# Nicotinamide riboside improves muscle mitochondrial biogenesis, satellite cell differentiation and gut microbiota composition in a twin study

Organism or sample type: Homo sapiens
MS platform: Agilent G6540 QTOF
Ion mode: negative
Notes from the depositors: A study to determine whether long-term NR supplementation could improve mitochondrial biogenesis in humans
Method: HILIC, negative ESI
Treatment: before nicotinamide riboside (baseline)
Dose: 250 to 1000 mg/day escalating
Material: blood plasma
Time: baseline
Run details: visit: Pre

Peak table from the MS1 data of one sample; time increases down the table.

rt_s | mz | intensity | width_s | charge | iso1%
424 | 362.996 | 9.1e2 | 10 | - | -
425 | 450.993 | 1.0e3 | 19 | - | -
425 | 604.997 | 9.7e2 | 31 | - | -
425 | 294.983 | 1.0e3 | 9 | - | -
425 | 629.001 | 9.5e2 | 42 | - | -
426 | 466.997 | 1.1e3 | 17 | - | -
426 | 412.994 | 9.6e2 | 32 | - | -
426 | 584.997 | 9.3e2 | 27 | - | -
426 | 248.962 | 9.1e2 | 10 | - | -
427 | 460.994 | 9.3e2 | 19 | - | -
427 | 470.992 | 1.3e3 | 10 | - | -
427 | 438.993 | 9.7e2 | 10 | - | -
427 | 500.992 | 9.4e2 | 45 | - | -
428 | 562.996 | 1.1e3 | 35 | - | -
428 | 669.005 | 1.1e3 | 23 | - | -
428 | 472.999 | 1.1e3 | 34 | - | -
428 | 436.993 | 1.0e3 | 23 | - | -
428 | 392.989 | 1.0e3 | 21 | - | -
428 | 420.997 | 9.2e2 | 20 | - | -
428 | 501.000 | 1.1e3 | 7 | - | -
428 | 522.998 | 1.0e3 | 43 | - | -
428 | 378.998 | 1.0e3 | 12 | - | -
428 | 370.998 | 1.0e3 | 29 | - | -
429 | 582.998 | 1.1e3 | 17 | - | -
430 | 368.994 | 1.1e3 | 6 | - | -
430 | 484.994 | 1.0e3 | 17 | - | -
430 | 344.989 | 1.0e3 | 21 | - | -
430 | 649.005 | 9.0e2 | 8 | - | -
430 | 322.993 | 1.0e3 | 4 | - | -
430 | 258.998 | 9.7e2 | 5 | - | -
430 | 532.996 | 9.3e2 | 5 | - | -
430 | 284.996 | 9.2e2 | 6 | - | -
431 | 458.995 | 1.1e3 | 8 | - | -
431 | 566.996 | 1.0e3 | 21 | - | -
431 | 394.991 | 9.9e2 | 12 | - | -
432 | 550.997 | 1.1e3 | 10 | - | -
433 | 342.991 | 1.0e3 | 11 | - | -
433 | 661.001 | 9.5e2 | 42 | - | -
433 | 356.991 | 1.1e3 | 18 | - | -
433 | 544.996 | 1.0e3 | 18 | - | -
433 | 497.002 | 1.0e3 | 11 | - | -
433 | 410.994 | 9.7e2 | 13 | - | -
433 | 338.994 | 9.6e2 | 12 | - | -
434 | 423.004 | 1.1e3 | 9 | - | -
434 | 372.997 | 9.6e2 | 8 | - | -
434 | 536.997 | 9.5e2 | 13 | - | -
435 | 455.001 | 1.1e3 | 18 | - | -
435 | 484.999 | 9.3e2 | 4 | - | -
435 | 506.995 | 1.2e3 | 30 | - | -
435 | 346.995 | 1.0e3 | 28 | - | -
435 | 556.999 | 9.2e2 | 12 | - | -
436 | 308.997 | 1.2e3 | 8 | - | -
436 | 571.001 | 1.1e3 | 9 | - | -
436 | 297.000 | 1.1e3 | 7 | - | -
436 | 268.987 | 1.0e3 | 9 | - | -
436 | 294.989 | 9.8e2 | 4 | - | -
436 | 180.989 | 9.7e2 | 14 | - | -
436 | 616.994 | 9.3e2 | 6 | - | -
436 | 454.996 | 1.3e3 | 10 | - | -
436 | 675.000 | 1.1e3 | 4 | - | -
436 | 402.996 | 1.0e3 | 20 | - | -
436 | 426.995 | 9.2e2 | 24 | - | -
437 | 368.993 | 1.0e3 | 8 | - | -
437 | 576.993 | 9.2e2 | 18 | - | -
438 | 318.988 | 1.2e3 | 7 | - | -
438 | 334.992 | 1.1e3 | 10 | - | -
438 | 542.998 | 1.0e3 | 21 | - | -
438 | 537.002 | 9.2e2 | 16 | - | -
438 | 490.994 | 1.1e3 | 59 | - | -
438 | 422.994 | 1.1e3 | 9 | - | -
438 | 584.999 | 9.9e2 | 19 | - | -
438 | 362.991 | 9.7e2 | 23 | - | -
439 | 587.002 | 1.1e3 | 7 | - | -
439 | 679.005 | 9.9e2 | 20 | - | -
439 | 472.995 | 1.1e3 | 4 | - | -
439 | 256.989 | 9.8e2 | 4 | - | -
439 | 298.995 | 9.8e2 | 8 | - | -
439 | 814.998 | 9.2e2 | 11 | - | -
440 | 370.992 | 1.0e3 | 4 | - | -
440 | 366.999 | 9.6e2 | 7 | - | -
441 | 434.992 | 1.2e3 | 13 | - | -
441 | 440.997 | 1.1e3 | 18 | - | -
441 | 504.998 | 1.1e3 | 17 | - | -
441 | 416.999 | 1.1e3 | 14 | - | -
441 | 294.985 | 1.2e3 | 3 | - | -
441 | 396.993 | 1.0e3 | 6 | - | -
441 | 468.989 | 9.5e2 | 6 | - | -
442 | 550.999 | 1.2e3 | 13 | - | -
442 | 549.000 | 9.8e2 | 23 | - | -
442 | 617.000 | 9.6e2 | 11 | - | -
443 | 268.986 | 1.4e3 | 32 | - | -
443 | 470.991 | 1.1e3 | 21 | - | -
444 | 386.992 | 1.1e3 | 10 | - | -
444 | 436.991 | 1.0e3 | 7 | - | -
444 | 250.994 | 9.5e2 | 18 | - | -
444 | 408.990 | 1.0e3 | 23 | - | -
444 | 484.992 | 9.9e2 | 18 | - | -
444 | 306.998 | 9.6e2 | 21 | - | -
445 | 488.998 | 9.3e2 | 17 | - | -
446 | 630.997 | 9.5e2 | 26 | - | -
